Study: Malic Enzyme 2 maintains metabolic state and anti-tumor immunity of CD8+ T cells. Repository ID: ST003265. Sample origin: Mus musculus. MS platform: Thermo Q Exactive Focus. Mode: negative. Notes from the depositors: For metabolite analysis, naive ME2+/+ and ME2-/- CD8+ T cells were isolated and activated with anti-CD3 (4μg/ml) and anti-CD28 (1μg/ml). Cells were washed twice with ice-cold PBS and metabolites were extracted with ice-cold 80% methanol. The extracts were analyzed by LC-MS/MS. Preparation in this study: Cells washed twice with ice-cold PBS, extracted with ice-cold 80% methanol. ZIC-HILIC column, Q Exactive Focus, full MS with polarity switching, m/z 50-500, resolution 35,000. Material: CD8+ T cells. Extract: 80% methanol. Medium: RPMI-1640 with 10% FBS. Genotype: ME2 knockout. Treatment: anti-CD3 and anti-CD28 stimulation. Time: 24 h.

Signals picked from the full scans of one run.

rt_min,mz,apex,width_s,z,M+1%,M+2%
6.67,642.331,3.0e5,24,-,-,-
6.67,624.662,1.9e5,16,-,-,-
6.67,880.256,1.6e5,20,-,-,-
6.67,821.671,1.4e5,59,-,-,-
6.69,784.339,6.6e5,152,1,11,-
6.69,893.009,2.5e5,112,1,67,-
6.69,787.667,1.9e5,68,-,-,-
6.69,863.011,1.6e5,39,-,-,-
6.69,276.800,1.6e5,43,-,-,-
6.71,106.041,1.7e6,7,-,-,-
6.71,837.509,7.3e5,64,-,-,-
6.71,839.008,6.7e5,154,-,-,-
6.71,872.678,4.2e5,156,-,-,-
6.71,865.508,1.7e5,24,-,-,-
6.71,747.006,1.6e5,15,-,-,-
6.71,785.503,1.5e5,22,-,-,-
6.72,783.007,6.7e5,166,-,-,-
6.72,496.995,4.3e5,129,1,22,-
6.72,770.000,1.6e5,39,-,-,-
6.72,502.320,1.5e5,15,-,-,-
6.72,679.663,1.5e5,46,-,-,-
6.72,391.653,1.5e5,64,-,-,-
6.74,460.993,6.5e5,206,-,-,-
6.74,892.010,4.7e5,114,-,-,-
6.74,358.981,4.4e5,194,-,-,-
6.74,889.513,3.3e5,27,-,-,-
6.74,841.004,2.7e5,24,-,-,-
6.74,586.665,2.6e5,51,-,-,-
6.74,570.994,2.5e5,133,1,57,-
6.74,747.672,2.3e5,23,-,-,-
6.74,820.340,2.0e5,39,-,-,-
6.74,696.334,1.5e5,42,-,-,-
6.74,729.006,1.5e5,9,-,-,-
6.75,765.340,5.0e5,158,-,-,-
6.75,893.508,2.2e5,54,-,-,-
6.75,926.347,1.7e5,68,-,-,-
6.75,693.671,1.4e5,47,-,-,-
6.77,696.000,7.9e5,168,-,-,-
6.77,435.490,4.0e5,166,-,-,-
6.77,728.007,1.8e5,82,-,-,-
6.78,301.983,1.1e6,206,-,-,-
6.78,411.984,4.5e5,188,-,-,-
6.78,589.993,2.2e5,43,-,-,-
6.78,979.350,2.0e5,89,-,-,-
6.78,675.003,1.9e5,74,-,-,-
6.80,694.003,8.8e5,148,-,-,-
6.80,123.949,6.6e5,211,-,-,-
6.80,730.004,4.8e5,116,-,-,-
6.80,384.484,4.1e5,165,-,-,-
6.80,481.324,3.3e5,137,-,-,-
6.80,728.672,2.4e5,59,-,-,-
6.80,906.258,1.6e5,24,-,-,-
6.80,279.922,1.6e5,8,-,-,-
6.80,458.996,1.4e5,173,-,-,-
6.81,462.990,1.2e6,210,-,-,-
6.81,328.485,1.1e6,194,-,-,-
6.81,498.992,1.0e6,142,1,11,-
6.81,106.923,4.7e5,205,-,-,-
6.81,764.674,3.7e5,138,-,-,-
6.81,168.067,3.4e5,30,-,-,-
6.81,764.008,3.1e5,83,-,-,-
6.81,622.999,1.9e5,37,-,-,-
6.81,893.749,1.4e5,36,-,-,-
6.83,625.994,2.0e5,53,-,-,-
6.83,904.761,1.9e5,10,-,-,-
6.83,927.012,1.6e5,33,-,-,-
6.84,837.342,7.6e5,160,-,-,-
6.84,892.509,3.6e5,40,-,-,-
6.84,445.988,3.2e5,79,-,-,-
6.84,781.676,2.9e5,23,-,-,-
6.84,479.992,2.8e5,58,-,-,-
6.84,554.657,2.6e5,26,-,-,-
6.86,840.745,1.7e5,6,-,-,-
6.86,819.009,1.5e5,49,-,-,-
6.86,412.982,1.4e5,81,-,-,-
6.87,878.759,2.9e5,41,-,-,-
6.87,732.667,2.3e5,91,-,-,-
6.87,333.958,1.4e5,41,-,-,-
6.89,106.041,1.1e6,6,-,-,-
6.89,696.318,2.0e5,13,-,-,-
6.89,545.491,1.6e5,130,-,-,-
6.89,927.678,1.5e5,57,-,-,-
6.89,784.673,1.5e5,8,-,-,-
6.89,384.964,1.5e5,12,-,-,-
6.90,410.985,4.2e5,163,-,-,-
6.90,872.012,3.6e5,123,-,-,-
6.90,876.007,2.7e5,37,-,-,-
6.90,980.015,1.9e5,89,-,-,-
6.90,840.246,1.8e5,49,-,-,-
6.90,464.322,1.8e5,32,-,-,-
6.92,445.323,3.5e5,140,-,-,-
6.92,784.007,3.3e5,41,-,-,-
6.92,850.260,2.1e5,47,2,116,-
6.92,982.013,1.7e5,46,-,-,-
6.92,392.985,1.5e5,16,-,-,-
6.93,382.487,6.0e5,192,-,-,-
6.93,199.971,4.6e5,192,-,-,-
6.93,677.001,3.3e5,99,-,-,-
6.93,569.996,2.2e5,23,-,-,-
6.93,447.319,1.7e5,14,-,-,-
